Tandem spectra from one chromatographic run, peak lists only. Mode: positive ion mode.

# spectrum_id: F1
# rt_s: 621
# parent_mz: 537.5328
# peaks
282.278 ... 999, 537.534 ... 665, 299.309 ... 274, 281.298 ... 209, 283.281 ... 183,
277.177 ... 99, 468.991 ... 97, 379.191 ... 94, 186.883 ... 83, 273.204 ... 81,
200.948 ... 78, 272.288 ... 78, 207.058 ... 76, 323.041 ... 73, 221.118 ... 70,
381.084 ... 70, 218.917 ... 65, 226.957 ... 65, 257.264 ... 65, 269.133 ... 65,
201.937 ... 63, 300.284 ... 63, 306.941 ... 63, 490.496 ... 63, 161.133 ... 60,
223.098 ... 60, 254.249 ... 60, 325.197 ... 60, 426.793 ... 60, 400.993 ... 52,
469.277 ... 52, 534.250 ... 52, 535.373 ... 52, 169.995 ... 50, 268.933 ... 50,
336.912 ... 50
//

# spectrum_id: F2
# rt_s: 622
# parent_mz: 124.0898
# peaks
124.087 ... 999, 84.050 ... 10
//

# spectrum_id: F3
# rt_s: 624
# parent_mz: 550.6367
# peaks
298.343 ... 999, 226.953 ... 456, 485.016 ... 456, 426.831 ... 310, 241.202 ... 272,
312.000 ... 252, 442.434 ... 252, 243.915 ... 243, 170.110 ... 223, 373.199 ... 223,
118.971 ... 213, 480.970 ... 213, 90.974 ... 204, 131.997 ... 204, 135.003 ... 204,
412.312 ... 204, 413.047 ... 204, 181.086 ... 194, 208.982 ... 194, 296.329 ... 194,
377.059 ... 184, 464.901 ... 184, 383.008 ... 175, 415.847 ... 175, 534.228 ... 175,
548.425 ... 175, 107.971 ... 165, 220.961 ... 165, 372.910 ... 165, 529.536 ... 165,
532.988 ... 165, 184.888 ... 155, 325.192 ... 155
//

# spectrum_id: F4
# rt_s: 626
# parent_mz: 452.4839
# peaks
452.481 ... 999, 187.038 ... 178, 450.324 ... 172, 226.954 ... 150, 315.195 ... 137,
272.957 ... 121, 182.906 ... 115, 80.945 ... 105, 406.983 ... 102, 158.965 ... 92,
184.095 ... 89, 450.219 ... 86, 196.973 ... 80, 166.101 ... 76, 270.280 ... 70,
382.977 ... 64, 450.363 ... 64, 284.293 ... 57, 257.264 ... 54, 281.130 ... 54,
367.177 ... 54, 381.183 ... 54, 436.405 ... 54, 438.745 ... 54, 318.847 ... 51
//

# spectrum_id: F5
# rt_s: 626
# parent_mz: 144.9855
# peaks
121.966 ... 999, 144.982 ... 231, 131.961 ... 109, 123.964 ... 66
//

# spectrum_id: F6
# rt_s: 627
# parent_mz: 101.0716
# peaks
101.072 ... 999, 100.077 ... 51, 100.113 ... 51
//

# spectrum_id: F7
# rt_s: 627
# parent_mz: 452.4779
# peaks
450.323 ... 999, 187.039 ... 985, 184.890 ... 492, 253.279 ... 478, 450.187 ... 478,
123.040 ... 464, 90.977 ... 450, 245.928 ... 394, 383.285 ... 380, 230.005 ... 366,
170.032 ... 352, 286.913 ... 352, 106.968 ... 338, 188.039 ... 338, 315.199 ... 338,
257.964 ... 324, 382.065 ... 324, 201.033 ... 310, 405.989 ... 310, 408.086 ... 310,
217.078 ... 281, 393.193 ... 281, 449.221 ... 281, 158.954 ... 267, 315.077 ... 267,
407.034 ... 267, 177.962 ... 253, 402.970 ... 253, 406.988 ... 253
//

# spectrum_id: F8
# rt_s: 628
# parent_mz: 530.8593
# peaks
226.951 ... 999, 90.977 ... 448, 158.965 ... 234, 159.973 ... 64, 464.965 ... 64,
221.132 ... 47, 227.963 ... 47, 294.929 ... 47, 461.116 ... 47, 200.957 ... 44,
204.985 ... 44, 258.018 ... 42, 258.956 ... 42, 499.395 ... 38, 256.956 ... 34,
329.173 ... 33, 462.851 ... 33, 529.309 ... 33, 133.966 ... 31, 147.983 ... 31,
256.063 ... 31, 320.050 ... 31
//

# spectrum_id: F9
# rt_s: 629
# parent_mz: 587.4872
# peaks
90.979 ... 999, 379.970 ... 973, 226.951 ... 845, 501.423 ... 768, 285.008 ... 743,
519.260 ... 717, 282.987 ... 666, 548.033 ... 666, 177.058 ... 640, 184.971 ... 640,
348.951 ... 640, 420.891 ... 640, 306.245 ... 615, 125.057 ... 589, 273.984 ... 589,
458.972 ... 564, 207.046 ... 538, 406.961 ... 538, 386.977 ... 512, 482.015 ... 512,
585.499 ... 512, 218.867 ... 461, 376.985 ... 461, 422.867 ... 461, 498.906 ... 461,
539.932 ... 461, 569.013 ... 461, 449.237 ... 435, 539.547 ... 435, 383.018 ... 410,
518.518 ... 410, 529.012 ... 410
//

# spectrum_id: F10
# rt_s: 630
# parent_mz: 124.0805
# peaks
83.057 ... 999, 107.067 ... 539, 84.056 ... 523, 82.067 ... 492, 84.083 ... 460
//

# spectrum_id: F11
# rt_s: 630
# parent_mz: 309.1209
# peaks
172.983 ... 999, 90.980 ... 888, 231.131 ... 694, 307.117 ... 583, 160.037 ... 555,
106.948 ... 500, 241.071 ... 500, 172.916 ... 444, 240.966 ... 444, 250.144 ... 444
//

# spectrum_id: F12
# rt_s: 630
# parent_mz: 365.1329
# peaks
90.977 ... 999, 226.953 ... 828, 158.964 ... 610, 365.133 ... 400, 227.955 ... 114,
193.085 ... 85, 319.074 ... 79, 298.989 ... 70, 226.882 ... 68, 228.965 ... 59,
325.353 ... 59, 252.871 ... 52, 223.068 ... 50, 249.150 ... 50, 158.870 ... 48,
184.887 ... 48, 203.052 ... 48, 227.027 ... 48, 249.111 ... 48, 348.177 ... 46,
299.130 ... 44, 307.153 ... 44, 80.946 ... 42, 90.955 ... 42, 160.966 ... 42,
295.087 ... 37, 363.225 ... 37, 158.939 ... 35, 227.057 ... 35
//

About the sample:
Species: Homo sapiens
MS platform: impact
Study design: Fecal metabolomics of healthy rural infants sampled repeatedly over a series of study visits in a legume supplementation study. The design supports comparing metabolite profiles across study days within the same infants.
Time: day 6
Material: feces
Method: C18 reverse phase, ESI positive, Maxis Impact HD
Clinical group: healthy
Extract: ethanol-water (9:1)
Title: Malawi Legume Study
